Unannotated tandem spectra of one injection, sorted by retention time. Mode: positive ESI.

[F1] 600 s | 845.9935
strong (>30%): 158.9548 238.1717 255.1480 313.2708 368.1848 494.5701 497.3043 553.3039 578.8964 579.2459 600.6606 635.4536 653.3587 653.3929 738.1705 775.5366 777.5552 778.5405 797.4316 807.5154 807.6048 808.5284 809.5319 813.4693 829.4840 842.5324 843.5056 843.7032

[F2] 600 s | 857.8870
strong (>30%): 497.3091 789.5126 790.5161
medium (5-30%): 136.0730 193.1529 259.0776 262.2533 299.0698 300.0713 313.2846 390.3051 409.1854 415.1845 466.5225 487.3233 494.5760 629.5834 632.3675 719.5013 770.0309 787.4962 788.5012 791.5223 811.4925 812.4882 853.6258 855.5721 855.6603

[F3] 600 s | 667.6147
strong (>30%): 479.2429 507.2726 533.2545 561.2487 565.2766 566.2896 567.2900 593.2798
medium (5-30%): 238.1502 420.2232 465.2343 478.4427 480.2566 493.2537 534.2586 537.2516 538.2639 549.2730 551.2646 552.2715 563.2536 568.2904 579.2616 664.4265 664.5785 664.9103 665.4117 665.5292

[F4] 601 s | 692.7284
strong (>30%): 689.2949 690.2974
medium (5-30%): 90.0189 501.2256 514.2276 520.2267 529.2533 530.2586 565.2811 566.2831 567.2895 584.2393 585.2352 587.2581 588.2640 589.2734 590.2828 601.2397 615.2482 616.2662 625.4691 643.2703 644.2485 658.2706 689.5665 690.4218 690.5168 690.7833

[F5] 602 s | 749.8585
strong (>30%): 709.3784 710.3815 711.3784
medium (5-30%): 97.0280 133.0447 161.1322 173.1256 189.1282 239.1800 257.1888 288.2635 311.2543 313.2719 314.2734 347.2228 356.0944 362.9270 475.3272 478.3251 495.2862 497.3030 587.4705 588.4659 681.5313 693.3499 712.3782 746.4406 747.5674

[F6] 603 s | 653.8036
strong (>30%): 95.0837 105.0736 135.0744 137.1359 139.0721 151.1480 176.0361 183.1477 236.9450 243.9395 253.1622 255.2084 290.8571 353.1716 372.2393 424.2137 493.2493 542.8876 548.4374 576.4520 576.5242 582.8913 589.5157 594.4698 617.5143 638.4667 650.4243 651.3726

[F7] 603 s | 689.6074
strong (>30%): 501.2244 529.2523 565.2823 566.2820 584.2416 587.2634 588.2679
medium (5-30%): 119.0885 277.1728 520.2302 530.2589 555.2349 567.2320 567.2842 573.2439 583.2313 585.2466 589.2766 600.2306 601.2297 615.2535 657.2671 675.4114 687.2823 687.4172 687.4862 687.5295 687.5725

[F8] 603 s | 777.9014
strong (>30%): 313.2744 497.3059 521.3080
medium (5-30%): 145.0484 158.9598 161.1297 162.1340 189.0926 203.0538 255.1544 257.2437 288.1756 298.0720 304.2322 314.2716 337.2801 376.3160 426.2952 491.6993 495.2902 522.3153 607.2867 651.3670 653.3876 774.6051 774.8810 775.5269 775.6202

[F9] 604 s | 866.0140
strong (>30%): 203.1036 226.9493 239.2292 252.8788 294.9334 329.2451 352.1850 527.2430 530.2034 548.3069 601.4703 611.4700 617.4648 642.3845 652.1600 734.5172 767.3721 768.3477 783.3956 812.4371 850.6336 851.3869 861.6705 862.5818 862.6412 863.3281 863.5051 864.5098

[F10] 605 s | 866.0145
strong (>30%): 113.1090 130.1182 164.9174 169.0998 234.9057 252.9748 315.1459 327.1806 329.0838 329.2210 340.2258 362.8427 392.2210 401.0263 477.4148 498.3273 498.5166 561.2786 583.2470 608.4921 654.6304 705.3580 731.5339 734.5156 768.3707 807.3046 835.4675 851.4872

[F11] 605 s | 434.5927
strong (>30%): 109.9047 149.9488 159.0046 185.8889 200.9931 248.0679 253.8808 278.0706 312.9491 316.8544 320.8655 362.6873 365.2003 374.2104 375.2157 378.2630 391.2088 392.3786 395.2810 424.2906 432.2256 432.2587 432.3185

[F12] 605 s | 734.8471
strong (>30%): 184.0736 243.2184 251.1583 255.8821 261.1803 293.2947 299.2094 312.8470 313.2751 325.1825 406.3516 413.2760 421.2191 445.2249 474.3719 476.3415 479.2688 496.7987 509.4339 574.3127 666.4386 670.2916 687.9844 694.3771 731.5159 732.5226 732.5804 732.8225

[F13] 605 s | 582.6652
strong (>30%): 105.9912 149.1288 159.0748 226.9503 247.1693 262.2527 263.2457 265.1961 276.1461 282.3189 330.2508 331.1425 331.7495 421.3202 444.3855 454.7601 470.4233 535.3139 555.6921 562.5096 566.4857 576.0450 577.3878 579.1966 579.5463 580.4948 580.5392 580.9266

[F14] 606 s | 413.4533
strong (>30%): 159.1177 189.0226 192.9839 301.1386 302.1415 328.6656 349.1775 362.8090 371.1547 372.1582 373.1646 394.4030 395.4031 410.4684 411.3353 411.4771
medium (5-30%): 155.0155 171.0007 203.0523 217.9967 275.1652 280.1852 280.2086 302.9144 314.2708 351.1808 406.2838 411.3047

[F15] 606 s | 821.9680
strong (>30%): 174.1611 174.9314 226.9579 252.1434 267.1800 310.2834 314.2762 316.0866 317.2303 360.2665 366.3044 434.3924 457.1740 498.3306 552.5124 576.6859 654.5191 677.4413 677.4776 693.4292 739.8625 751.5303 752.5242 787.2422 789.5050 792.5383 815.3993 819.5079

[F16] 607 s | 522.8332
strong (>30%): 108.0871 142.9371 184.8942 185.1402 211.1992 216.9169 226.9506 241.1564 242.2528 254.2798 273.0074 278.2866 284.2568 284.3004 291.8519 298.2661 313.2790 314.1721 389.2164 411.2604 430.9116 455.3251 459.2910 508.5055 519.3857 519.5723 520.2904 521.3256

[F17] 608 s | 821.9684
strong (>30%): 293.1693 294.9412 309.2768 362.9231 453.2390 495.5828 498.3047 527.2612 566.5201 711.1210 749.6046 751.5209 817.5892 817.6468 818.4951 818.5392 818.6548 819.5026 819.5434 819.5867 819.6560
medium (5-30%): 226.9466 279.1706 309.0196 313.2244 367.1507 413.2567 541.4001

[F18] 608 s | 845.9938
strong (>30%): 777.5471 778.5454
medium (5-30%): 124.0510 174.1324 200.9455 221.2140 248.9970 251.1556 299.0670 309.2727 312.2953 314.2817 413.2607 430.8876 483.2054 494.5655 497.3082 498.2992 585.4449 587.4628 703.4952 751.3386 778.2022 779.5488 799.5348 833.5059 842.7229 843.4874

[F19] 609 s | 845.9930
strong (>30%): 777.5488
medium (5-30%): 332.2073 497.3089 603.4584 767.5594 777.6386 778.5518 779.5547 780.5467 800.5410 813.4745 814.4742 815.4781 827.5234 829.4705 842.6839 843.4980 843.5541 843.6939
weak (<5%): 184.8833 218.8646 455.3163 532.3179 562.3320 587.4800 780.0189 830.4760 842.5616

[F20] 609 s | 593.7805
strong (>30%): 313.2743 337.2710 575.5031
medium (5-30%): 109.0991 147.1181 149.1286 162.1316 164.9196 253.8815 261.2164 262.2454 263.2379 277.1165 282.3181 314.2772 338.2770 493.2318 525.2804 562.3603 563.2616 564.2674 574.5203 576.4995 577.5063 590.4911 590.5357 591.3693 591.4518

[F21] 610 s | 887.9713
strong (>30%): 413.2628 494.5657 495.2986 495.5679 496.3049
medium (5-30%): 235.1108 270.3153 273.0934 281.0691 331.1708 414.2682 415.2767 496.5684 497.3057 513.3367 531.2470 550.2589 590.2360 591.2565 592.2667 609.2661 681.5505 751.5165 821.6009 883.6489 884.6791 885.5768
weak (<5%): 177.0911

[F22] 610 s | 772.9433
strong (>30%): 313.2730 497.3080 521.3082
medium (5-30%): 137.1382 172.1087 193.1585 214.1537 245.2235 259.0886 259.1302 314.2723 337.2746 381.3626 385.2349 386.2807 475.3174 498.3124 499.3371 522.3066 575.5010 591.5129 634.8871 635.3936 737.5458 755.5928 769.6597 770.5121 770.6387

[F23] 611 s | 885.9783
strong (>30%): 413.2652 494.5657 495.3009 496.3047
medium (5-30%): 414.2696 495.5721 497.3070
weak (<5%): 415.2717 496.5738 591.2620 609.2694

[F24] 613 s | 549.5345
strong (>30%): 413.2644 414.2680 435.2538 447.2149 521.2902
medium (5-30%): 142.9366 157.0825 189.0141 301.1450 433.2018 434.2450 436.2608 448.2228 448.2545 461.2341 462.2310 506.2627 511.2782 517.2613 518.2581 520.2425 522.2941 523.2910 532.5084 533.5148 547.2669 547.3354 547.3557

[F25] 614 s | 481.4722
strong (>30%): 413.2651 414.2716
weak (<5%): 189.0132 205.0051 225.1588 237.8861 273.1590 301.1425 302.1464 309.2366 339.7239 367.4367 415.2769 417.1450 442.3210 445.4106 447.2098 478.2293 479.4166

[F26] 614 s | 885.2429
strong (>30%): 494.5648 495.5677
medium (5-30%): 413.2665 495.2995 496.5746 591.2581 609.2711
weak (<5%): 496.3021 497.5745 548.2315 592.2619 593.2683 608.2658 881.5978 882.5797 883.6477

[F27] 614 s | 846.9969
strong (>30%): 777.5503 778.5539
medium (5-30%): 119.0863 221.0454 230.9866 302.1456 313.2737 337.2638 353.2642 411.7735 413.2615 414.2673 415.2724 451.3753 452.3822 456.4260 464.3716 475.3298 497.3065 521.3086 583.2627 587.4607 651.0170 779.5573 799.5286 813.4746 843.5106 845.0505

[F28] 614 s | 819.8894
strong (>30%): 429.2391
medium (5-30%): 164.9254 174.0615 212.0940 216.0681 222.2244 257.1862 313.2631 335.2715 342.3109 411.3093 413.2632 430.2446 431.2464 497.3114 522.3685 538.2287 565.4834 685.4727 749.5216 751.5225 778.5298 783.6295 809.9376 816.6655 817.4905 817.5413
weak (<5%): 454.2096

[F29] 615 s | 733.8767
strong (>30%): 123.1175 131.0894 134.1001 158.9577 239.1983 260.2330 264.2706 341.1630 345.1772 383.2959 395.3015 413.2804 431.9203 445.1710 453.3235 494.5631 494.6021 534.2564 538.1453 566.8751 597.4019 599.8411 631.5466 656.5369 665.5051 730.4968 730.5344 730.9217

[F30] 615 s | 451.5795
strong (>30%): 413.2643
medium (5-30%): 414.2702
weak (<5%): 144.8494 150.1319 155.9261 165.1963 175.0736 202.0385 226.1989 239.2352 242.2981 257.8343 259.1107 288.1349 301.1443 347.6956 372.1967 379.1853 390.3598 397.2662 412.2296 413.9970 423.4515 449.1988 449.2554

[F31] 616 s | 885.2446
strong (>30%): 494.5654 495.5695
medium (5-30%): 413.2638 495.2878 496.5739 531.2332 591.2599 592.2567
weak (<5%): 171.0763 198.1094 269.2430 301.1405 313.2770 332.3012 355.2910 362.9182 377.2658 425.2797 476.1339 495.3250 497.1145 549.2015 609.2678 676.6029 747.4489 865.5624 881.6710 883.6790

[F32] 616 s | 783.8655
strong (>30%): 301.0851 302.0943 308.2504 313.2715 368.8797 373.1128 374.1033 405.1258 413.2679 421.4393 423.2574 429.4096 451.3748 497.3084 569.3251 639.4045 743.1845 765.5157 779.5587 780.5486 781.4470 781.5446
medium (5-30%): 140.1464 241.0704 291.1115 395.2659 498.3068 506.3495

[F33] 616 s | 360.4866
strong (>30%): 111.1160 126.9107 127.0251 141.1352 158.9637 205.0421 226.9516 241.0824 275.2083 312.9848 345.2622 358.7161 358.8217
medium (5-30%): 305.1455 358.3695

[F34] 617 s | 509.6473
strong (>30%): 413.2634 507.3871
medium (5-30%): 99.9227 116.0785 121.0990 142.9377 171.1388 211.1387 238.9245 283.9886 304.2043 304.9266 307.8837 317.9291 339.1812 351.1437 360.3196 367.3679 371.1718 400.2742 402.0318 403.4134 414.2684 449.1221 495.4876 506.3659 506.5675 507.0618

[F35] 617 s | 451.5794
strong (>30%): 413.2648
medium (5-30%): 164.9867 182.8891 210.9248 211.1994 301.1337 374.2650 381.3078 391.3985 414.2680 446.8436 448.3296
weak (<5%): 168.1299 189.0104 200.7593 218.1085 259.0243 371.1649 372.6576 394.4079 414.3441 415.2693 431.2696 449.2106 449.3287

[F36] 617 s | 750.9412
strong (>30%): 413.2651
medium (5-30%): 301.1380 302.1395 313.2748 414.2685 415.2663 709.3793 710.3848 711.3855 712.3787
weak (<5%): 119.0841 229.0690 243.1754 311.1394 337.2699 360.3256 365.1516 410.4467 477.3548 495.2819 556.4720 587.4601 614.5209 614.5950 682.5268 708.4701 709.4950 747.5154

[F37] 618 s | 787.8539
strong (>30%): 497.3076 498.3072 784.5190 785.5229
medium (5-30%): 181.1548 203.0949 215.0220 261.2065 303.1154 313.2723 401.1345 401.2979 403.2015 452.4003 499.3102 500.2871 531.2572 533.1990 563.4785 588.4786 602.3876 650.5800 654.9623 723.4576 765.1842 783.5175 785.6393 786.0485

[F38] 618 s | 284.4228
strong (>30%): 97.1044 98.0932 113.0605 128.0746 133.0996 160.9351 171.1127 185.1023 206.9748 217.1016 219.9815 224.9706 265.1706 266.2820 268.2936 272.2158 275.7234 282.2977

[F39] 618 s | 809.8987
strong (>30%): 719.4312 720.4417 807.5221
medium (5-30%): 313.2736 314.2957 357.1573 383.1732 413.2605 414.2621 415.2676 472.3725 497.3081 498.3093 551.2796 569.3337 570.3350 583.3527 597.3511 637.4008 638.3903 639.3884 677.4254 678.4172 691.4261 707.4565 721.4428 789.5095 791.5081

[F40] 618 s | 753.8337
strong (>30%): 313.2695 337.2733 413.2646 414.2665 709.3759 710.3848 711.3799 712.3904 751.5264
medium (5-30%): 96.0835 159.1177 191.1419 302.1414 361.2342 361.3211 575.5002 589.4761 672.5355 689.5321 690.5066 693.3401 709.5085 711.0185 713.3850 737.5526 749.5060 750.5063 750.5661

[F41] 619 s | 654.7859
strong (>30%): 217.1189 235.1284 263.1222 282.2838 545.2499 619.4890 651.3090 651.4979 652.3201 652.5505
medium (5-30%): 121.1022 221.0360 236.9565 292.1474 318.1982 371.2715 387.2947 413.2638 466.2462 470.9197 535.5901 560.2890 606.2817 620.4882 623.4407 636.6262 651.3837 652.4166

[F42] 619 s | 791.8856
strong (>30%): 313.2762 497.3061 498.3102 535.2790 789.5162
medium (5-30%): 127.0406 164.1057 164.9199 180.0848 196.1088 199.1102 203.1229 239.1640 276.8276 297.2816 317.2043 330.2037 393.2580 419.2763 451.2533 502.4071 506.3844 535.4381 709.3575 739.5585 753.2525 788.5621 788.6431

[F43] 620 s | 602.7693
strong (>30%): 109.0676 114.0521 115.0600 142.9382 197.9774 198.2211 200.1279 200.9705 215.1793 226.2644 282.2671 286.2358 290.8360 291.2773 294.2428 312.2559 329.2354 330.2579 417.3107 446.6997 465.2285 523.2911 534.3658 555.2325 584.4822 585.4917 600.5460 601.2473

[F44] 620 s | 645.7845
strong (>30%): 199.2056 219.9132 224.0995 226.9532 290.1339 290.2593 317.2016 321.1510 325.3474 351.2175 372.1192 417.2171 434.3378 442.8723 510.8629 568.3956 576.5081 582.4910 605.2664 611.4307 641.4852 642.4313 642.5339 642.9274 643.3347 643.4545 643.5021 643.5643

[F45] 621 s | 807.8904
strong (>30%): 413.2643 414.2688 497.3068 569.3279 638.4004
medium (5-30%): 132.0889 301.0894 301.1373 313.2693 315.1009 377.2766 383.1708 411.1603 415.2773 441.1697 497.2670 553.2928 570.3328 583.3459 639.4019 640.4071 679.4078 680.4099 719.4356 789.5096 803.5834 804.5771 805.5161

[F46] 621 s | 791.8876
strong (>30%): 497.3072 498.3032 754.5363 788.6281 789.5096
medium (5-30%): 127.0338 127.9370 147.1380 149.0947 151.1475 249.1346 313.2689 315.1917 385.0892 391.3504 403.2447 510.2514 536.2916 595.4617 624.4843 653.4393 655.4688 656.5203 695.4364 723.5383 774.6628 789.4243 789.6237

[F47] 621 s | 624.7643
strong (>30%): 100.9575 121.1031 220.9383 233.1097 235.1410 242.8740 279.1532 282.3272 292.2561 308.2637 311.2932 313.2676 321.1760 339.2427 367.2641 374.2295 443.2828 505.2923 509.1463 517.3236 528.4896 543.4610 564.2712 610.4596 615.8571 621.4042 621.8715 622.4088

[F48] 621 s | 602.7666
strong (>30%): 129.1100 142.9399 206.1458 234.2199 235.1314 267.1861 279.1599 282.2817 283.8740 311.2932 313.2517 335.0848 344.1639 366.1667 429.2685 431.9318 489.1520 490.1171 523.2780 548.4731 569.5205 572.4257 577.1677 584.4952 599.3380 599.5189 600.3975 600.5573

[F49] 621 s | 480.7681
strong (>30%): 200.9902 206.0401 226.9502 242.2914 261.1449 413.2648 413.8302 414.2746 419.1173 420.3770 446.8422 455.3414 460.2802 477.3668

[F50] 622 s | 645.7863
strong (>30%): 129.9868 142.9423 176.0412 201.1655 206.0862 211.0895 213.1703 232.9087 301.1820 313.2735 314.1617 354.2228 360.2516 394.4395 413.2605 473.0821 523.1067 528.4861 562.3124 569.4268 574.7334 588.5107 593.1588 624.3016 642.9147 643.4455 643.5292 643.5800

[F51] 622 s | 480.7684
strong (>30%): 111.0384 199.0347 224.0493 224.1685 226.9567 227.0167 243.2840 257.3009 311.2868 313.2770 347.3655 377.3895 413.2641 415.2774 459.4789 460.2751 478.3465 478.5293 478.9298
medium (5-30%): 414.2765 478.4161 478.4607

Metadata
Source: Cyanobacteria
Acquired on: maXis
Preparation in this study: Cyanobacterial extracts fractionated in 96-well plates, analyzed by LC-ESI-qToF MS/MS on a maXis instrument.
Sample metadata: method: LC-ESI-qToF MS/MS, maXis
Data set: Cyanobacteria
MassIVE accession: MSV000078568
